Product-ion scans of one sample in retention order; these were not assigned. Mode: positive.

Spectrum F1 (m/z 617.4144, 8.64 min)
{"peak_list": [[278.1708, 3], [296.1824, 26], [297.1854, 6], [308.1472, 4], [344.2220, 4], [350.1934, 3], [391.2146, 3], [393.2364, 58], [394.2398, 12], [395.2404, 3], [458.2862, 7], [476.3004, 13], [477.2998, 3], [617.4133, 100]]}

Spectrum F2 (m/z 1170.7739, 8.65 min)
{"peak_list": [[562.3263, 6], [576.3512, 32], [577.3514, 12], [578.3468, 4], [617.4127, 100], [618.4164, 32], [619.4187, 6]]}

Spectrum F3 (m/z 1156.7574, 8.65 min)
{"peak_list": [[176.0678, 5], [299.2027, 6], [307.1350, 5], [338.1542, 5], [393.2295, 6], [435.2324, 6], [562.3341, 32], [563.3421, 9], [576.3474, 23], [578.3597, 8], [617.4106, 100], [618.4117, 54], [619.4210, 9], [621.3258, 5]]}

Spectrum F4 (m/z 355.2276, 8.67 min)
{"peak_list": [[95.0298, 6], [109.1008, 10], [164.0203, 5], [188.0035, 5], [193.1857, 5], [218.0672, 5], [251.2013, 9], [305.6661, 5], [317.1723, 7], [331.2957, 8], [334.1911, 5], [335.1852, 5], [335.2968, 7], [355.2281, 100]]}

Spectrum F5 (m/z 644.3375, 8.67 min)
{"peak_list": [[167.0342, 7], [212.0866, 8], [255.1219, 23], [274.0152, 8], [352.1726, 40], [415.7005, 7], [439.8705, 8], [445.2508, 7], [480.2849, 7], [502.2525, 7], [576.3504, 100], [577.3546, 28], [578.3456, 19], [642.3948, 10]]}

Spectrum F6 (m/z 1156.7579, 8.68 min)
{"peak_list": [[161.0666, 11], [234.0384, 10], [296.1844, 10], [393.2311, 9], [535.1116, 9], [562.3375, 19], [563.3399, 16], [576.3502, 25], [577.3769, 10], [617.4115, 100], [618.4178, 31], [619.4406, 10], [623.3635, 9], [727.4668, 10]]}

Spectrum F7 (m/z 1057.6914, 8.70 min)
{"peak_list": [[147.1114, 8], [168.9770, 7], [180.1140, 9], [219.1270, 7], [280.1613, 9], [384.2065, 8], [466.5323, 8], [504.3175, 9], [562.3373, 11], [576.3518, 100], [577.3582, 45], [578.3073, 19], [578.3550, 9], [644.4000, 8]]}

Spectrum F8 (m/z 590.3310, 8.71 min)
{"peak_list": [[179.1799, 9], [195.1051, 5], [276.2011, 5], [287.2313, 5], [295.1036, 6], [344.2162, 11], [384.2220, 5], [456.1444, 5], [478.2088, 8], [544.3258, 91], [545.3248, 49], [546.3297, 19], [547.3486, 7], [590.3295, 100]]}

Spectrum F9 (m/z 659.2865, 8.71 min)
{"peak_list": [[186.9928, 10], [244.0672, 10], [336.7727, 9], [339.2885, 100], [340.2895, 52], [341.3086, 11], [345.2369, 10], [365.1646, 9], [381.1889, 9], [459.2954, 9], [544.3216, 18], [590.3354, 9], [602.4045, 9], [659.2858, 83]]}

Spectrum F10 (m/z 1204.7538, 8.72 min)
{"peak_list": [[195.1190, 3], [256.0704, 4], [330.1688, 4], [349.1569, 4], [362.9354, 3], [427.2202, 5], [562.3436, 4], [576.3521, 26], [577.3566, 17], [651.3986, 100], [652.4011, 31], [653.4022, 6], [654.4169, 5], [891.4628, 4]]}

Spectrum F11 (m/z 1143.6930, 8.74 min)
{"peak_list": [[522.3377, 8], [523.3437, 3], [544.3283, 20], [545.3261, 6], [546.3416, 5], [562.3217, 4], [576.3490, 29], [577.3555, 9], [578.3627, 5], [590.3294, 100], [591.3325, 20], [592.3284, 17], [593.3301, 6]]}

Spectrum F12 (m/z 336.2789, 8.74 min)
{"peak_list": [[123.0846, 14], [187.1406, 13], [209.0890, 11], [240.1928, 14], [299.2333, 12], [317.3083, 9], [331.3960, 11], [334.6924, 12], [336.2799, 100]]}

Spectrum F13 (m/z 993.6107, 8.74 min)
{"peak_list": [[135.0852, 15], [239.1760, 11], [265.1211, 10], [347.2554, 11], [375.2282, 14], [382.1728, 9], [411.1647, 9], [440.1887, 9], [463.2195, 9], [482.2113, 9], [484.2983, 9], [799.5468, 10], [934.5812, 9], [993.6138, 100]]}

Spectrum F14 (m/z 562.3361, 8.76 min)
{"peak_list": [[176.0661, 4], [241.1052, 7], [242.1067, 2], [288.9231, 2], [295.1150, 2], [336.1417, 3], [338.1573, 15], [339.1624, 2], [344.2285, 2], [559.4163, 7], [560.3669, 2], [560.3790, 2], [560.4141, 3], [562.3367, 100]]}

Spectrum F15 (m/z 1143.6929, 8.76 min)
{"peak_list": [[179.0343, 5], [522.3506, 6], [523.3415, 7], [544.3251, 21], [545.3270, 9], [576.3513, 39], [577.3503, 19], [590.3302, 100], [591.3320, 41], [592.3300, 9], [593.3326, 6], [606.3011, 6], [617.4133, 8], [722.3835, 5]]}

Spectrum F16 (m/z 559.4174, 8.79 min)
{"peak_list": [[123.1228, 14], [176.0672, 22], [179.1432, 15], [241.1055, 16], [289.9191, 15], [307.2298, 14], [338.1588, 99], [395.1480, 17], [461.3791, 15], [488.4152, 17], [524.4293, 14], [557.3149, 17], [557.4008, 19], [559.4179, 100]]}

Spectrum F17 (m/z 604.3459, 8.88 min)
{"peak_list": [[93.0767, 4], [150.0934, 5], [161.0949, 4], [317.1754, 4], [317.2068, 8], [341.2256, 4], [353.0995, 4], [544.3229, 36], [544.3924, 6], [545.3286, 11], [546.3250, 6], [570.8380, 5], [582.8651, 5], [604.3478, 100]]}

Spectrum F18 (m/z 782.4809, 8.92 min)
{"peak_list": [[151.0797, 8], [213.0907, 11], [243.1349, 11], [374.2716, 8], [383.1741, 10], [388.2438, 26], [390.2610, 100], [391.2687, 34], [392.2657, 12], [548.3370, 11], [750.4539, 14], [778.4920, 9], [780.5236, 9], [782.4821, 59]]}

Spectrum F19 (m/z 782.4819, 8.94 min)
{"peak_list": [[133.1028, 8], [221.1033, 10], [222.1070, 9], [301.2143, 10], [337.1765, 9], [373.2507, 8], [375.2643, 10], [383.1806, 11], [390.2608, 79], [391.2646, 28], [392.2639, 8], [750.4557, 19], [751.4572, 15], [782.4815, 100]]}

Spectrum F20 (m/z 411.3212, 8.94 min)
{"peak_list": [[158.0723, 12], [171.0815, 9], [173.0986, 29], [175.1124, 11], [191.1091, 28], [192.1092, 15], [201.1323, 16], [223.1518, 16], [231.1487, 9], [301.2132, 14], [391.3401, 14], [394.3282, 11], [409.3298, 11], [411.3225, 100]]}

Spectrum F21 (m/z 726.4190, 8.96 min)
{"peak_list": [[163.1119, 8], [244.1263, 6], [318.1612, 5], [372.2407, 7], [405.1872, 19], [406.1896, 8], [477.3157, 6], [502.2451, 34], [504.2556, 8], [590.3684, 6], [698.8319, 6], [723.4371, 8], [724.4774, 14], [726.4218, 100]]}

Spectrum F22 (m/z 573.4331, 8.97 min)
{"peak_list": [[176.0702, 41], [241.1017, 13], [255.1263, 28], [272.1443, 12], [297.1693, 12], [301.2047, 14], [329.0776, 11], [338.1597, 31], [344.2208, 11], [352.1747, 98], [353.1801, 14], [437.1806, 14], [571.5337, 12], [573.4335, 100]]}

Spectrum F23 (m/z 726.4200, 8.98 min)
{"peak_list": [[121.1100, 10], [138.0548, 9], [165.1281, 9], [176.0790, 10], [269.1329, 9], [269.1669, 9], [289.1460, 9], [301.2083, 10], [344.2222, 16], [405.1923, 20], [441.2859, 10], [502.2385, 21], [590.3492, 11], [726.4162, 100]]}

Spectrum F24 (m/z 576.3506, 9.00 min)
{"peak_list": [[181.0459, 7], [181.1062, 4], [255.1217, 8], [280.1274, 4], [301.2087, 6], [324.1392, 7], [338.1585, 10], [352.1717, 17], [369.2333, 4], [437.1831, 7], [534.3842, 4], [573.4302, 39], [574.4346, 17], [576.3514, 100]]}

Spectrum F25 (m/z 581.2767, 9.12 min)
{"peak_list": [[169.1659, 12], [227.1270, 13], [235.2094, 12], [261.1209, 13], [299.1964, 12], [306.0971, 12], [327.2378, 11], [451.2401, 12], [509.2881, 26], [535.2653, 24], [537.2780, 30], [553.2880, 12], [554.2929, 14], [581.2742, 100]]}

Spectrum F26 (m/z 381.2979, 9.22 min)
{"peak_list": [[110.1113, 4], [127.1097, 4], [139.0389, 5], [139.0741, 4], [156.1413, 4], [158.9643, 4], [174.9902, 4], [252.1263, 4], [315.2029, 5], [364.3502, 4], [373.2943, 4], [378.7964, 5], [379.7400, 4], [381.2982, 100]]}

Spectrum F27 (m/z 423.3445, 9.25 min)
{"peak_list": [[147.1231, 9], [156.1014, 9], [159.0244, 7], [260.1530, 9], [281.2944, 8], [288.9174, 13], [306.1207, 8], [307.1175, 7], [315.2841, 7], [329.2789, 7], [339.3370, 7], [380.9742, 7], [413.7586, 8], [423.3464, 100]]}

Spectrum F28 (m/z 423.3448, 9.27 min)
{"peak_list": [[95.0802, 7], [136.1186, 8], [158.9945, 7], [159.0572, 8], [177.1179, 7], [180.0632, 7], [199.1566, 8], [257.2019, 7], [288.9224, 13], [342.2363, 7], [343.2238, 7], [367.1062, 7], [421.3225, 8], [423.3454, 100]]}

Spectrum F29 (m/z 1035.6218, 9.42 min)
{"peak_list": [[135.1218, 8], [185.0568, 6], [207.1446, 7], [226.9472, 7], [411.3291, 6], [547.3489, 6], [915.5891, 9], [975.5835, 9], [975.5975, 6], [976.6085, 10], [977.6409, 7], [1031.6777, 11], [1033.6049, 14], [1035.6213, 100]]}

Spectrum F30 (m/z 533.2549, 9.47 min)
{"peak_list": [[260.0404, 4], [368.9802, 4], [435.2589, 6], [458.9781, 4], [461.2713, 5], [462.2415, 4], [471.8159, 4], [474.2339, 5], [475.2453, 4], [504.2115, 4], [505.2595, 19], [506.2583, 8], [531.3922, 9], [533.2529, 100]]}

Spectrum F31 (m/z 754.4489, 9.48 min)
{"peak_list": [[164.0658, 9], [177.1290, 10], [181.1273, 11], [215.0938, 8], [264.8673, 9], [324.1556, 12], [344.1492, 9], [433.2209, 11], [530.2722, 35], [548.3263, 10], [617.4232, 9], [624.4658, 10], [752.5140, 10], [754.4493, 100]]}

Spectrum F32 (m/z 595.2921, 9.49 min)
{"peak_list": [[449.2256, 5], [450.2361, 7], [465.2247, 10], [523.3029, 8], [524.3149, 5], [549.2918, 7], [551.2995, 6], [552.2872, 4], [566.2849, 7], [567.2889, 5], [577.2784, 11], [578.2837, 7], [579.2731, 5], [595.2913, 100]]}

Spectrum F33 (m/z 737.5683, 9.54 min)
{"peak_list": [[158.9618, 6], [226.9533, 9], [264.9325, 6], [379.2166, 6], [390.3706, 6], [430.9167, 7], [478.2933, 5], [507.2513, 5], [667.1807, 6], [699.1615, 6], [708.4565, 9], [733.5026, 6], [734.4694, 6], [737.5664, 100]]}

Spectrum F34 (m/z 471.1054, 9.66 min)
{"peak_list": [[116.0527, 9], [128.1446, 4], [162.8419, 2], [172.1152, 31], [204.0905, 2], [286.0350, 4], [288.0409, 2], [451.4661, 2], [457.1336, 2], [467.8039, 2], [468.3842, 3], [468.5437, 2], [469.3727, 3], [471.1046, 100]]}

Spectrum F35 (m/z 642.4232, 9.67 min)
{"peak_list": [[227.8977, 10], [236.1466, 10], [252.8818, 13], [329.1629, 10], [373.0247, 11], [399.1528, 10], [406.2381, 11], [472.8022, 12], [479.1853, 10], [498.4761, 11], [505.3311, 11], [631.9285, 10], [640.4435, 16], [642.4178, 100]]}

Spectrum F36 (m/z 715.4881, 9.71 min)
{"peak_list": [[112.1234, 12], [220.1413, 10], [226.9516, 16], [280.1808, 8], [321.8813, 8], [336.1479, 8], [344.2164, 18], [350.2766, 10], [360.2137, 8], [394.2559, 19], [476.2963, 8], [491.3095, 12], [547.3442, 11], [715.4875, 100]]}

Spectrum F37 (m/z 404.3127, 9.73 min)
{"peak_list": [[143.9896, 3], [197.1282, 2], [239.1416, 2], [240.7509, 2], [269.8600, 2], [340.3059, 2], [342.0853, 3], [356.4196, 3], [378.9221, 2], [384.2213, 2], [401.3433, 13], [402.2792, 2], [402.3445, 7], [404.3132, 100]]}

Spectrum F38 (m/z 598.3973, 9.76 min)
{"peak_list": [[163.0735, 8], [185.1003, 8], [294.9321, 7], [301.3240, 9], [323.3363, 8], [345.2254, 8], [347.2104, 7], [547.3355, 7], [587.4035, 8], [592.8380, 8], [595.3730, 10], [596.2902, 11], [596.4214, 13], [598.3985, 100]]}

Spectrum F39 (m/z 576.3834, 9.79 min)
{"peak_list": [[133.1049, 12], [187.1500, 12], [259.1042, 11], [264.2664, 38], [391.7242, 12], [488.2615, 13], [538.4401, 16], [541.4694, 12], [556.4724, 27], [557.4750, 17], [558.4796, 13], [573.4324, 18], [574.4811, 13], [576.3846, 100]]}

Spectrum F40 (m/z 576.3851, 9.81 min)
{"peak_list": [[109.1028, 7], [135.1195, 8], [222.1033, 9], [245.1747, 7], [264.2690, 15], [265.2694, 8], [328.9431, 8], [442.8766, 7], [565.3717, 7], [565.4041, 8], [566.3889, 8], [571.3353, 8], [574.4020, 13], [576.3867, 100]]}

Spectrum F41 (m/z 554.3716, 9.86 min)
{"peak_list": [[110.0571, 9], [144.0780, 10], [197.2344, 9], [226.9478, 10], [309.0636, 8], [327.0905, 8], [367.3274, 8], [380.2794, 11], [382.2576, 8], [479.3692, 9], [519.3226, 8], [538.8103, 8], [551.8946, 8], [554.3712, 100]]}

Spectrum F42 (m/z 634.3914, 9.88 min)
{"peak_list": [[158.9651, 3], [226.9524, 6], [295.1165, 5], [336.1471, 3], [362.9312, 6], [430.9185, 9], [544.3162, 4], [546.3394, 17], [547.3414, 7], [548.3416, 4], [562.3485, 6], [599.4044, 3], [632.4294, 3], [634.3931, 100]]}

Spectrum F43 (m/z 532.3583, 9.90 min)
{"peak_list": [[150.0105, 3], [158.9723, 3], [183.1454, 4], [226.9503, 5], [251.1199, 4], [269.1648, 3], [298.1649, 4], [396.9111, 4], [465.2190, 3], [488.3630, 4], [516.4725, 4], [521.3625, 6], [530.3678, 9], [532.3595, 100]]}

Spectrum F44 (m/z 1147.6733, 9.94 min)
{"peak_list": [[147.0800, 6], [281.1048, 6], [328.2439, 7], [345.1628, 6], [365.2253, 7], [465.2331, 11], [579.2562, 6], [622.4602, 8], [664.4703, 6], [967.6075, 7], [1027.6378, 6], [1087.6537, 16], [1088.6597, 8], [1147.6752, 100]]}

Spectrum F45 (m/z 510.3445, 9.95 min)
{"peak_list": [[121.1020, 7], [158.9626, 6], [210.1327, 7], [226.9546, 7], [232.1282, 7], [253.1521, 7], [351.1729, 7], [397.2412, 6], [492.5427, 6], [507.3577, 7], [507.8729, 7], [508.3709, 10], [508.5795, 35], [510.3501, 100]]}

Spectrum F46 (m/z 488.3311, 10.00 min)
{"peak_list": [[187.1505, 8], [226.9556, 8], [324.2964, 7], [336.9259, 6], [351.2611, 8], [371.2213, 6], [414.3061, 10], [477.2282, 7], [477.3500, 7], [484.9507, 8], [485.2867, 6], [486.3490, 10], [486.5255, 6], [488.3312, 100]]}

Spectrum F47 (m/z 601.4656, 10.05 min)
{"peak_list": [[158.9623, 8], [218.1355, 10], [233.1508, 8], [291.2020, 8], [325.1040, 9], [329.1682, 8], [362.9383, 12], [371.2113, 8], [508.7155, 9], [531.7574, 8], [563.2784, 8], [580.4744, 11], [599.4482, 10], [601.4643, 100]]}

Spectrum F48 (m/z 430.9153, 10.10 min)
{"peak_list": [[149.1387, 8], [158.9650, 19], [226.9516, 100], [294.9301, 7], [298.0027, 7], [320.8637, 9], [334.3071, 7], [346.7951, 9], [380.3767, 7], [396.1771, 9], [411.3618, 10], [428.3189, 8], [429.3203, 19], [429.3769, 10]]}

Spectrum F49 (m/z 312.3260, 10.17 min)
{"peak_list": [[133.1006, 7], [242.9364, 7], [309.8937, 8], [312.3247, 100]]}

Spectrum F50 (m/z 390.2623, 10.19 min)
{"peak_list": [[128.0541, 28], [149.0244, 75], [167.0302, 21], [184.8885, 71], [263.1153, 23], [281.1634, 18], [320.8682, 23], [349.2629, 25], [349.3127, 32], [378.2294, 25], [390.2613, 100]]}

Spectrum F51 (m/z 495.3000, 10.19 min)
{"peak_list": [[150.1396, 1], [181.0155, 1], [217.1251, 1], [226.9512, 9], [242.2851, 1], [362.9236, 1], [381.3032, 1], [452.3859, 1], [453.7966, 2], [484.0354, 1], [489.8040, 2], [492.5604, 2], [493.2526, 1], [495.3001, 100]]}

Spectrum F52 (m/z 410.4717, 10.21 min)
{"peak_list": [[93.0765, 24], [145.0995, 28], [147.1188, 23], [159.1188, 60], [177.1357, 22], [185.1303, 22], [187.1452, 27], [254.2868, 23], [255.2093, 24], [273.2255, 23], [307.0624, 24], [395.3656, 96], [408.3729, 30], [410.4712, 100]]}

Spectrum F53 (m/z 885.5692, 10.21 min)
{"peak_list": [[395.2511, 6], [413.2713, 20], [415.2760, 12], [446.8867, 6], [488.3582, 6], [492.5528, 8], [494.2742, 8], [494.5673, 21], [495.2993, 100], [495.5727, 10], [496.3074, 34], [548.3239, 7], [883.5327, 10], [883.6003, 8]]}

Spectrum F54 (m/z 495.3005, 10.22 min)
{"peak_list": [[223.1491, 1], [226.9512, 5], [242.2839, 1], [270.3128, 1], [362.9238, 4], [394.3306, 1], [453.3729, 2], [454.3774, 1], [460.7679, 1], [489.8148, 1], [492.3642, 1], [493.2390, 1], [493.3300, 1], [495.3002, 100]]}

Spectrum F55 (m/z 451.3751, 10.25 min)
{"peak_list": [[164.1526, 6], [226.9494, 7], [227.9489, 6], [284.8202, 7], [365.1595, 5], [388.8460, 6], [406.8604, 7], [413.2664, 6], [414.3820, 6], [449.3057, 5], [451.3738, 100]]}

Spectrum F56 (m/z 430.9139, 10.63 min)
{"peak_list": [[158.9636, 22], [184.8880, 5], [226.9532, 100], [227.9560, 7], [252.8745, 6], [294.9342, 5], [320.8609, 11], [327.1564, 5], [362.9288, 8], [400.2730, 5], [428.2285, 6], [429.3019, 7], [429.3321, 6], [429.3693, 7]]}

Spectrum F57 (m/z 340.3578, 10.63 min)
{"peak_list": [[157.1383, 7], [175.1857, 6], [254.2491, 5], [294.1029, 5], [298.3231, 5], [338.3427, 16], [340.3574, 100]]}

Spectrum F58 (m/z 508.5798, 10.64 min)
{"peak_list": [[158.9693, 10], [170.9932, 10], [190.9001, 10], [284.3313, 11], [306.8958, 9], [318.7938, 11], [345.2226, 9], [441.1543, 9], [442.8787, 9], [466.3825, 10], [471.1312, 12], [489.8026, 9], [505.8198, 9], [508.5816, 100]]}

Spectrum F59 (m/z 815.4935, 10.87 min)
{"peak_list": [[226.9519, 11], [242.9246, 5], [268.9364, 4], [362.9221, 6], [390.2751, 5], [419.2511, 5], [420.2423, 4], [610.2565, 4], [610.8221, 4], [751.4719, 4], [812.4858, 4], [812.5343, 4], [813.2599, 5], [815.4922, 100]]}

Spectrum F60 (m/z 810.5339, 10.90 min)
{"peak_list": [[98.1044, 26], [153.1271, 19], [158.9639, 31], [181.1210, 77], [199.1332, 44], [226.9495, 53], [227.9677, 19], [320.8686, 23], [596.7613, 20], [617.3602, 43], [698.8526, 22], [739.4612, 22], [808.5249, 26], [810.5380, 100]]}

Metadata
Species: Cyanobacteria
Instrument: maXis
Study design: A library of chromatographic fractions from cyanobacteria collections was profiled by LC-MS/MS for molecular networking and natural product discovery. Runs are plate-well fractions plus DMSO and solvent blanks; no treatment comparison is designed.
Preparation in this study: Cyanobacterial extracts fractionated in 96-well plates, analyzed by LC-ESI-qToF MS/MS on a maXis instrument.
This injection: method: LC-ESI-qToF MS/MS, maXis
Study: Cyanobacteria
MassIVE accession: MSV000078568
